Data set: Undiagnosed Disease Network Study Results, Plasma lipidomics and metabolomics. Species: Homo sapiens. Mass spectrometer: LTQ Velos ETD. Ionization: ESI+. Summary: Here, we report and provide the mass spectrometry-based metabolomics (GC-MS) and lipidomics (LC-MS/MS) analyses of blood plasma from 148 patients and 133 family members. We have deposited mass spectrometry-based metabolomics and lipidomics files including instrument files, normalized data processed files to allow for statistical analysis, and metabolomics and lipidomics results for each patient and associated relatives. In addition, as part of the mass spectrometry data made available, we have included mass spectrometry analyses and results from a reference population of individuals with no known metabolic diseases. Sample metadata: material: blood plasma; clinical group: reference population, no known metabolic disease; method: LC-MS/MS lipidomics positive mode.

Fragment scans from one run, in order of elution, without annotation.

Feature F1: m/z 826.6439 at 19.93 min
strong (>30%): 767.645 768.812
medium (5-30%): 808.588 184.013 766.645 794.790 464.661 797.005 643.672 641.833

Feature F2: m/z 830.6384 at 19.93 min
strong (>30%): 647.563 184.074
medium (5-30%): 647.436 771.557 146.982 646.556 445.270 502.331
weak (<5%): 760.467 162.955

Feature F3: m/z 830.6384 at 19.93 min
strong (>30%): 771.600 772.648
medium (5-30%): 647.630 790.637 770.704 794.599
weak (<5%): 504.368 813.448 791.772 707.618

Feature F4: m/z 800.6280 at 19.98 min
strong (>30%): 184.018
medium (5-30%): 771.021 185.052 771.668 464.318 741.603 800.633 490.372 756.567 675.615

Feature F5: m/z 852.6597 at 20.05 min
strong (>30%): 794.642 793.624
medium (5-30%): 792.694 669.654 817.798 490.416 735.762 816.664 835.598 807.727

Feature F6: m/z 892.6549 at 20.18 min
strong (>30%): 834.734
medium (5-30%): 761.617 833.731
weak (<5%): 490.447 874.808 832.662 804.772

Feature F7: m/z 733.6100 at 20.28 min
strong (>30%): 184.074
medium (5-30%): 185.078 186.078
weak (<5%): 125.000

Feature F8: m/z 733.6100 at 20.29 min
strong (>30%): 184.096 185.095
medium (5-30%): 715.703 186.089
weak (<5%): 609.581

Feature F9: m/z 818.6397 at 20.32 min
strong (>30%): 760.642 759.578
medium (5-30%): 184.037 689.782
weak (<5%): 818.643 675.792 758.674 504.519 690.556 789.481

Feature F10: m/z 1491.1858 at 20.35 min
strong (>30%): 943.746 944.740 760.673 731.639 761.675 732.674
medium (5-30%): 774.689 775.745
weak (<5%): 745.669 713.701

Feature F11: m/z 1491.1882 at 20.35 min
strong (>30%): 943.710 760.670 731.675
medium (5-30%): 774.696
weak (<5%): 745.698 713.679 863.768 914.778 884.692 1432.204

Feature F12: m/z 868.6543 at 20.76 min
strong (>30%): 810.836
medium (5-30%): 809.729 808.707 868.651 502.379
weak (<5%): 584.523 506.524 832.763 504.464 588.595

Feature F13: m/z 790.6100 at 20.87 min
strong (>30%): 184.074 186.078 185.077
medium (5-30%): 187.082
weak (<5%): 125.000 127.004

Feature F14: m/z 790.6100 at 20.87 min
strong (>30%): 184.022 185.051 186.056
medium (5-30%): 187.070
weak (<5%): 526.494 188.083 527.425

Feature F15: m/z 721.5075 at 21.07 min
strong (>30%): 184.074
medium (5-30%): 185.078 280.300
weak (<5%): 186.079 422.673 546.359 198.099 264.984 462.299 257.144

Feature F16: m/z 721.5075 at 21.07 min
strong (>30%): 184.127
medium (5-30%): 597.670 280.264 703.677 185.135 596.594
weak (<5%): 591.474 686.152 575.601 524.665

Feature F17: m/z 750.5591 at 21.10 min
strong (>30%): 184.036 625.596 626.627
medium (5-30%): 185.144 364.291 390.380 663.584 392.342 707.552 732.747

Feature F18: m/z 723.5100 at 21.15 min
strong (>30%): 664.604 625.576 599.634 663.614 705.628 598.723
medium (5-30%): 184.072 184.969 706.590 603.382

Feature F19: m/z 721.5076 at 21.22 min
strong (>30%): 184.074
medium (5-30%): 185.077 186.078
weak (<5%): 125.000 409.056 442.430 319.087

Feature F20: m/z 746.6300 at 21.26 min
strong (>30%): 184.060 605.575
medium (5-30%): 185.049 728.744 604.651
weak (<5%): 603.659 186.047 505.401 504.331 506.425

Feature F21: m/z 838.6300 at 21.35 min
strong (>30%): 184.066
medium (5-30%): 778.585 185.012 779.660
weak (<5%): 777.554 654.477 186.095

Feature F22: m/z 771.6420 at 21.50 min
strong (>30%): 184.087
medium (5-30%): 711.636 753.729 712.637
weak (<5%): 710.679 185.036 504.493 367.243

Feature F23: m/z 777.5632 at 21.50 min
strong (>30%): 393.298 392.283 394.293 760.594 386.297 390.290
medium (5-30%): 385.267 759.600 387.281 389.334

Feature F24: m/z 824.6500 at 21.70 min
strong (>30%): 184.069 765.651 764.691
medium (5-30%): 185.070 641.768 640.753 186.113
weak (<5%): 781.668 763.645 682.108

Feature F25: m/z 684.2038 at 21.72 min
strong (>30%): 341.019 359.030 355.071 221.085 149.045 225.044 429.090
medium (5-30%): 285.010 281.052 239.096

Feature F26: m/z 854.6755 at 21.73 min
strong (>30%): 796.748 492.506 795.537 836.689 837.719 671.366 822.715 819.730
medium (5-30%): 816.432 794.646

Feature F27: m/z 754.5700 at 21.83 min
strong (>30%): 393.298 392.320 394.300 736.620
medium (5-30%): 362.273 361.284 363.235 735.660
weak (<5%): 295.326 613.697

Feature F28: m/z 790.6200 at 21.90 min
strong (>30%): 184.108
medium (5-30%): 747.563 185.035
weak (<5%): 343.231 186.062 522.282 479.235

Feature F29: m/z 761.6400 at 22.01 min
strong (>30%): 184.084
medium (5-30%): 185.039 743.711 186.098 742.689

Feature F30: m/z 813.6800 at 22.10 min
strong (>30%): 184.066
medium (5-30%): 794.763 753.659 185.057 795.762
weak (<5%): 754.660 752.737 186.081 629.641
